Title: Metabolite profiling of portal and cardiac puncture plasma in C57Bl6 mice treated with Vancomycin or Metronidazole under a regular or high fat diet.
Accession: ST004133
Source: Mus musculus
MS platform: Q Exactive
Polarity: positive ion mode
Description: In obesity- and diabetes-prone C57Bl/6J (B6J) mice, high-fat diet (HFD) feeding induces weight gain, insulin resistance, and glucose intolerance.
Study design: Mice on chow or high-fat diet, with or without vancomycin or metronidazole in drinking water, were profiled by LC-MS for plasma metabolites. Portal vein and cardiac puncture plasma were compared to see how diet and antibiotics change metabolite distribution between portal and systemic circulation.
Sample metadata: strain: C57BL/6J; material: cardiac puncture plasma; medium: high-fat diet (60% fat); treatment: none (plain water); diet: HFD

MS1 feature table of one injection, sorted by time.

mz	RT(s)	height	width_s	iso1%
302.230	143	4.3e5	5	-
102.091	143	1.9e5	5	-
242.173	143	3.3e5	4	-
212.091	143	2.9e5	10	-
361.137	143	8.5e5	10	20
203.076	143	8.5e5	7	-
394.219	144	6.3e5	6	29
171.148	144	7.9e5	99	-
202.143	144	3.0e5	11	-
172.132	145	4.1e5	9	13
184.132	145	3.5e5	8	-
219.021	146	6.8e5	4	13
190.085	146	9.9e5	5	-
149.026	146	6.8e5	8	-
288.215	146	6.0e5	6	18
169.060	147	7.3e5	5	7
332.252	147	4.4e5	16	-
682.121	147	2.5e5	8	-
137.070	147	2.4e5	6	-
683.127	147	2.0e5	7	-
244.116	147	1.9e5	11	-
369.349	148	8.7e5	18	32
258.095	149	3.6e5	16	-
216.194	149	1.1e6	6	-
372.125	149	3.4e5	12	20
260.111	149	2.3e5	19	-
274.199	150	6.2e5	7	-
157.035	150	1.8e5	13	-
288.198	150	9.6e5	17	-
347.157	150	2.5e5	13	23
269.184	150	2.8e5	22	-
463.853	151	2.3e5	13	-
251.183	151	2.2e5	14	-
461.855	151	2.3e5	12	-
132.101	151	1.9e6	18	-
170.117	151	8.9e5	10	-
200.091	151	2.8e5	22	10
128.106	151	2.2e5	25	-
188.127	152	4.3e5	11	14
86.096	154	3.8e5	19	-
131.533	154	1.8e5	2	-
171.075	154	9.2e5	15	-
156.101	154	8.4e5	19	9
151.005	154	7.4e5	20	-
114.029	154	3.8e5	14	-
319.126	154	2.4e5	19	-
391.147	154	1.8e5	19	-
177.090	154	8.2e5	8	12
247.053	156	7.2e5	10	-
223.025	156	6.2e5	20	-
295.046	157	2.1e5	18	-
193.142	159	9.1e5	15	-
179.127	159	4.3e5	15	-
784.658	159	1.9e5	11	-
135.101	160	3.6e5	49	-
200.127	160	2.6e5	16	-
117.090	160	2.0e5	15	-
228.158	161	1.9e5	14	-
219.075	164	2.5e6	15	11
174.050	164	1.5e6	2	-
221.091	164	6.7e5	15	-
236.101	164	3.0e5	14	16
195.083	164	2.3e5	13	-
264.132	165	2.2e5	16	-
194.080	167	2.3e6	14	-
243.096	167	7.3e5	20	-
234.086	167	6.9e5	17	-
174.111	167	5.4e5	16	11
340.045	167	4.3e5	55	-
74.060	167	4.1e5	11	-
233.090	167	4.0e5	13	-
259.187	167	3.7e5	10	-
250.986	167	3.3e5	53	-
144.981	167	2.8e5	2	-
186.111	167	2.3e5	15	-
203.080	167	2.3e5	16	-
273.096	167	2.0e5	15	-
146.979	167	1.7e5	2	-
263.104	168	6.7e5	17	-
199.143	168	1.8e5	7	-
232.117	170	1.9e5	23	-
247.106	170	1.6e6	15	-
166.052	170	1.9e5	15	-
165.111	171	3.8e5	16	-
144.981	171	3.5e5	2	-
146.980	171	2.4e5	1	-
249.081	172	5.8e5	19	-
160.096	172	2.9e5	14	-
248.109	172	2.3e5	15	-
237.168	173	1.9e5	18	20
175.053	173	1.9e5	18	-
218.059	174	2.9e5	17	-
172.096	174	2.3e5	14	-
700.566	174	2.2e5	17	-
267.096	174	2.2e5	17	-
181.052	174	9.3e5	19	-
266.057	174	4.1e5	15	-
144.981	175	5.8e5	1	-
146.979	175	3.5e5	1	-
185.115	175	1.8e5	2	-
448.048	175	2.2e5	55	-
158.080	176	2.0e5	12	-
131.044	176	1.9e5	16	-
294.139	177	6.3e5	18	-
137.070	177	4.1e5	10	9
336.050	177	3.0e5	55	-
709.066	177	2.7e5	55	-
497.057	177	1.7e5	56	-
106.065	177	6.4e5	7	-
337.173	177	2.6e5	20	-
81.033	178	4.6e5	21	-
444.054	179	3.0e5	56	-
318.133	179	2.0e5	21	-
713.060	179	6.4e5	54	-
342.042	179	1.8e5	55	-
501.051	179	1.7e5	56	-
338.047	180	5.2e5	55	-
717.054	180	2.8e5	55	-
99.043	180	5.0e5	20	-
446.051	180	3.7e5	56	-
177.042	180	1.8e5	54	-
117.054	181	8.3e5	21	-
499.054	181	2.2e5	56	-
711.063	181	5.0e5	55	-
715.058	181	4.5e5	54	-
404.261	181	2.7e5	17	-
285.045	181	1.9e5	55	-
160.132	181	1.8e5	17	-
91.021	182	1.7e5	11	-
97.039	183	3.7e5	13	-
171.050	184	2.2e5	16	-
76.272	184	3.3e5	13	-
347.121	185	2.0e6	17	-
245.075	185	2.0e6	21	11
262.036	185	2.0e5	11	-
128.045	186	4.0e5	16	-
230.137	187	2.6e5	13	18
203.076	187	4.7e5	16	-
114.037	188	4.2e5	20	-
111.055	189	1.2e6	10	-
270.187	189	1.8e5	18	-
212.163	189	8.8e5	18	-
208.096	189	2.2e5	12	-
131.117	190	5.6e5	19	9
286.210	191	2.3e6	19	-
269.184	191	1.2e6	18	-
251.101	191	5.7e5	11	-
76.271	191	3.8e5	11	-
348.124	191	3.7e5	18	-
130.049	191	3.1e5	9	-
426.318	191	2.5e5	20	-
76.271	191	2.7e5	8	-
224.090	191	2.5e5	8	-
156.039	192	2.2e5	13	-
194.047	192	7.2e5	8	-
287.214	192	3.6e5	18	-
146.080	193	2.4e5	16	-
689.472	193	1.9e5	28	-
291.168	193	1.2e6	20	19
76.272	193	3.9e5	9	-
86.096	193	3.2e5	17	-
146.979	193	2.5e5	1	-
668.453	194	2.7e5	25	-
708.445	195	2.4e5	15	-
685.168	195	1.2e6	16	39
331.268	196	1.9e5	18	-
74.351	197	3.6e5	2	-
731.522	197	2.6e5	14	-
223.153	198	4.6e5	22	-
74.350	198	4.4e5	6	-
74.350	198	2.7e5	4	-
74.096	199	3.6e5	1	-
655.152	199	2.3e5	12	-
665.164	200	5.6e5	8	-
615.180	200	4.4e5	9	-
668.182	200	3.0e5	12	-
79.021	200	2.9e5	5	-
658.201	200	2.5e5	9	28
632.166	200	2.5e6	12	46
649.169	200	3.2e5	6	37
630.171	200	1.8e5	10	-
74.463	200	1.7e5	5	-
652.148	201	2.2e6	13	37
684.137	201	7.0e5	9	35
657.198	201	6.1e5	8	-
74.351	201	5.5e5	4	-
654.126	201	4.5e5	6	39
619.158	201	3.8e5	9	39
666.170	201	2.0e5	7	-
614.176	201	1.2e6	10	-
700.132	201	7.1e5	9	45
611.245	201	4.7e5	9	38
651.138	201	3.4e5	18	-
627.240	201	1.9e5	7	43
682.120	201	1.8e5	20	-
648.161	202	2.4e5	7	-
678.170	202	1.8e5	9	-
667.179	202	8.3e5	13	-
631.157	202	5.0e5	14	-
144.981	203	1.1e6	2	-
146.979	203	5.7e5	1	-
74.096	203	4.0e5	3	-
670.141	203	4.3e5	16	28
668.142	203	1.7e6	15	-
774.213	203	5.8e5	9	43
199.143	204	1.0e6	16	12
114.091	207	4.2e5	9	-
697.205	207	3.9e5	18	39
674.129	207	2.5e5	9	34
667.135	208	1.8e6	15	-
165.111	208	3.9e5	18	-
223.987	208	3.6e5	55	-
703.134	209	7.2e5	7	42
669.130	209	4.6e5	14	-
702.103	209	2.6e5	6	37
701.094	209	1.9e5	6	-
666.126	210	5.1e5	15	-
650.132	210	5.0e5	7	-
686.108	210	2.3e5	6	-
74.060	210	2.3e5	14	-
299.977	211	1.8e5	15	-
132.065	211	2.3e5	14	-
208.063	212	4.0e5	11	-
114.054	214	2.6e5	14	-
131.056	215	2.1e5	7	-
211.188	215	1.0e6	15	9
188.066	215	6.6e5	16	-
181.032	217	3.7e5	11	-
131.056	217	2.3e5	2	-
199.045	218	1.9e5	15	-
160.054	218	3.8e5	13	17
116.045	219	2.0e6	14	-
231.071	219	1.2e6	16	8
156.039	219	2.4e5	15	-
157.071	219	1.7e5	14	-
124.058	219	1.7e6	1	-
211.070	220	2.0e5	15	-
123.050	221	3.6e5	3	-
256.029	221	1.9e5	12	-
242.030	221	2.3e5	12	-
240.034	222	2.4e6	12	-
744.153	222	3.2e5	6	-
176.037	222	2.4e6	12	5
134.026	222	7.6e5	11	-
115.050	222	6.7e5	17	6
726.141	222	4.7e5	11	48
123.059	222	4.0e5	11	-
216.122	222	2.4e5	13	-
162.021	223	3.4e5	11	-
308.129	223	1.9e5	10	-
247.091	223	1.1e6	17	-
222.024	223	2.8e5	12	-
241.038	223	1.7e5	12	-
226.142	223	4.3e5	13	-
310.145	223	2.8e5	10	-
218.137	223	2.5e5	13	-
209.117	223	2.4e5	9	-
414.118	223	1.9e5	11	-
147.076	225	6.5e5	13	-
208.098	225	2.3e5	9	-
193.087	225	6.5e5	8	-
313.089	225	5.4e5	8	-
224.040	225	4.0e5	11	-
742.136	225	2.9e5	11	44
275.104	225	2.1e5	14	-
192.090	225	1.7e5	7	-
314.085	225	1.0e6	9	8
210.113	225	9.1e5	8	6
129.065	225	6.6e5	13	-
393.163	225	2.1e5	16	-
238.142	225	1.9e5	11	-
123.051	226	3.7e5	5	-
185.127	226	3.9e5	12	12
123.050	226	3.0e5	4	-
130.049	227	9.5e5	15	-
682.157	227	2.4e5	6	36
199.107	227	2.3e5	13	-
123.051	228	2.3e5	2	-
302.121	230	9.8e5	17	-
369.349	230	3.2e5	2	-
132.065	230	2.2e5	11	-
162.075	230	2.1e5	14	-
153.040	231	1.1e6	16	-
209.137	231	6.6e5	15	-
152.099	231	2.3e5	16	-
89.059	232	2.2e5	42	-
248.111	233	2.5e5	15	-
175.086	234	1.3e6	10	11
168.122	234	7.1e5	16	-
731.174	234	1.8e5	6	-
230.101	235	6.2e5	12	11
212.091	235	1.8e5	15	-
86.060	237	1.8e5	9	-
480.275	239	7.1e5	14	-
499.289	240	2.3e5	12	-
184.985	240	2.5e5	53	-
498.285	240	8.0e5	13	-
247.073	240	1.7e5	22	-
481.278	241	2.1e5	13	-
284.205	241	1.7e5	14	-
146.059	241	2.5e6	9	-
139.049	241	1.1e6	10	7
121.039	241	4.4e5	10	9
755.553	241	3.0e5	11	52
250.092	241	8.6e5	12	12
267.178	241	4.3e5	14	15
147.062	242	2.4e5	9	-
717.194	242	1.9e5	6	44
664.192	243	2.1e5	6	-
107.052	243	2.0e5	12	-
153.090	246	2.2e5	8	-
171.101	246	3.4e5	8	-
147.050	246	2.3e5	16	-
133.054	246	1.9e5	3	-
194.047	247	8.0e5	8	8
183.075	247	2.2e5	10	-
616.171	247	1.3e6	11	-
225.158	247	3.3e5	8	-
133.065	247	2.8e5	7	-
111.091	247	2.0e5	8	-
178.052	247	2.1e5	6	-
115.045	248	2.0e5	3	-
147.076	248	5.1e5	8	-
700.131	248	2.8e5	5	-
327.137	248	2.7e5	8	-
228.194	248	2.2e5	12	-
715.117	248	1.7e5	6	-
479.830	248	2.9e6	9	-
664.156	248	4.7e5	5	45
214.179	248	4.4e5	8	-
188.073	248	4.4e5	11	-
104.045	248	3.4e5	9	-
232.189	248	2.3e5	7	-
717.158	248	6.3e5	5	47
146.055	248	3.8e5	5	-
134.057	248	3.6e5	7	-
505.863	248	3.5e5	9	-
342.246	248	2.0e5	11	-
482.787	249	1.1e6	7	-
617.174	249	4.4e5	11	33
73.039	249	2.3e5	7	-
669.175	249	1.0e6	8	38
697.205	249	3.7e5	8	-
128.045	249	2.5e5	8	-
652.149	249	2.1e5	9	43
134.063	249	2.3e6	7	16
190.106	249	6.4e5	8	10
188.066	249	1.9e5	10	-
503.865	249	4.0e5	7	-
155.042	249	3.1e5	6	-
116.046	249	2.7e5	2	-
178.118	249	1.9e5	5	-
123.080	249	1.8e5	11	-
267.057	250	1.3e6	8	11
480.789	250	1.2e6	7	9
194.065	250	9.8e5	9	9
189.061	250	5.0e5	13	-
162.054	250	4.5e5	9	-
478.792	250	3.7e5	7	-
480.833	250	2.9e5	9	21
72.044	250	1.9e5	6	-
484.785	250	3.6e5	6	-
231.071	250	2.6e5	8	-
172.096	250	2.0e5	10	-
177.038	250	2.8e5	9	-
203.077	250	2.4e5	9	-
116.046	250	2.1e5	3	-
169.085	250	2.0e5	12	-
287.108	250	1.9e5	7	-
275.183	250	1.7e5	2	-
159.028	251	5.8e5	9	9
441.326	251	1.8e5	11	-
158.080	251	6.2e5	8	8
250.986	251	3.4e5	54	-
283.173	251	2.7e5	65	-
133.056	251	2.7e5	3	-
282.152	251	1.9e5	9	-
176.091	251	1.8e5	7	-
85.039	252	2.0e5	17	-
121.031	253	1.8e5	12	-
133.085	253	2.5e5	14	-
204.085	254	7.4e5	11	-
497.057	254	5.7e5	42	-
144.065	254	4.6e5	13	-
141.017	254	2.0e6	11	-
715.057	254	1.5e6	47	-
444.054	254	1.0e6	46	-
202.070	254	5.9e5	15	-
393.048	254	3.8e5	44	-
470.348	254	1.9e5	8	-
389.053	254	1.9e5	43	-
499.054	254	7.4e5	38	-
179.044	254	5.5e5	12	-
501.051	254	5.1e5	43	-
450.045	254	3.0e5	44	-
216.085	255	1.4e6	13	9
719.052	255	3.5e5	47	-
155.044	255	8.0e5	10	-
212.148	255	3.5e5	13	-
209.054	255	2.1e6	12	10
